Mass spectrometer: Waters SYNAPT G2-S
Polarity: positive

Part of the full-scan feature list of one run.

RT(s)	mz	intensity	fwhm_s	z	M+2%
735	783.592	4.4e2	9	-	-
735	701.539	3.5e2	12	-	-
735	921.744	3.5e2	12	-	-
736	638.480	5.9e2	17	-	-
736	720.525	4.9e2	46	-	-
736	689.467	4.0e2	6	-	-
737	733.521	5.6e2	22	-	-
737	822.765	3.9e2	10	-	-
738	536.165	3.7e3	4	1	24
738	281.051	7.0e2	4	-	-
738	439.194	5.1e2	42	-	-
738	526.431	4.0e2	80	-	-
738	672.538	3.7e2	13	-	-
738	920.727	3.5e2	9	-	-
739	335.167	3.8e2	36	-	-
739	435.200	3.6e2	30	-	-
740	733.539	9.4e2	33	-	-
740	813.691	5.7e2	31	-	-
740	842.717	5.4e2	11	1	-
740	870.648	5.2e2	29	-	-
740	731.514	4.6e2	11	-	-
740	831.646	3.9e2	16	-	-
740	782.572	3.7e2	31	-	-
740	621.452	3.5e2	26	-	-
740	816.711	3.5e2	40	-	-
741	691.492	5.3e2	15	-	-
741	523.475	5.1e2	10	-	-
741	850.782	4.6e2	41	-	-
741	700.561	4.4e2	18	-	-
741	814.589	4.2e2	25	-	-
741	717.563	3.8e2	25	-	-
742	895.715	7.2e2	32	-	-
742	535.470	5.5e2	11	-	-
742	856.682	5.5e2	6	-	-
742	804.656	5.4e2	17	-	-
742	801.644	5.1e2	16	-	-
742	801.699	4.9e2	13	-	-
742	877.654	3.9e2	52	1	-
742	351.142	3.9e2	45	-	-
744	822.752	1.4e3	8	-	-
744	705.505	1.1e3	7	-	-
744	732.509	1.0e3	40	-	-
744	900.800	7.1e2	9	-	-
744	810.761	5.9e2	9	-	-
744	870.734	5.5e2	20	-	-
744	813.640	5.2e2	18	-	-
744	892.670	5.1e2	6	-	-
744	867.683	4.8e2	34	-	-
744	821.740	4.6e2	42	-	-
744	430.388	4.4e2	80	-	-
744	787.613	4.4e2	36	-	-
744	787.676	4.3e2	39	-	-
744	731.579	4.2e2	38	-	-
744	743.524	3.9e2	51	-	-
744	430.242	3.9e2	7	-	-
744	388.393	3.8e2	38	-	-
744	876.795	3.7e2	14	-	-
744	733.572	3.7e2	10	-	-
744	833.686	3.6e2	28	-	-
744	570.458	3.5e2	57	-	-
744	414.270	3.5e2	27	-	-
745	794.720	7.7e2	29	-	-
745	551.501	6.7e2	40	-	-
745	689.486	5.6e2	22	-	-
745	786.601	4.4e2	20	-	-
745	814.690	4.0e2	23	-	-
745	583.405	3.5e2	36	-	-
746	908.699	4.9e2	31	-	-
746	793.597	4.7e2	19	-	-
746	700.573	3.9e2	11	-	-
746	1052.812	3.8e2	18	-	-
747	258.279	6.4e2	57	-	-
747	855.670	4.5e2	18	-	-
747	853.718	4.5e2	10	-	-
748	843.693	7.7e2	13	-	-
749	726.540	3.6e2	17	-	-
749	856.730	3.6e2	31	-	-
749	614.483	3.5e2	51	-	-
750	505.183	8.2e2	31	-	-
750	621.361	5.8e2	23	-	-
750	759.558	4.5e2	4	-	-
750	230.140	3.9e2	21	-	-
750	813.627	3.6e2	8	-	-
751	781.093	8.1e2	15	2	-
751	727.541	4.1e2	20	-	-
751	825.695	3.6e2	41	1	-
752	845.701	6.3e2	7	-	-
752	872.767	4.3e2	7	-	-
752	664.623	4.3e2	9	-	-
752	899.769	4.2e2	18	-	-
752	768.705	4.1e2	20	-	-
752	550.422	3.5e2	14	-	-
753	919.702	7.2e2	20	-	-
753	905.684	4.1e2	25	-	-
753	402.356	4.1e2	50	-	-
753	882.695	4.0e2	32	-	-
753	627.431	3.7e2	8	-	-
754	801.630	5.4e2	11	-	-
754	787.579	4.1e2	35	-	-
754	683.514	3.7e2	11	-	-
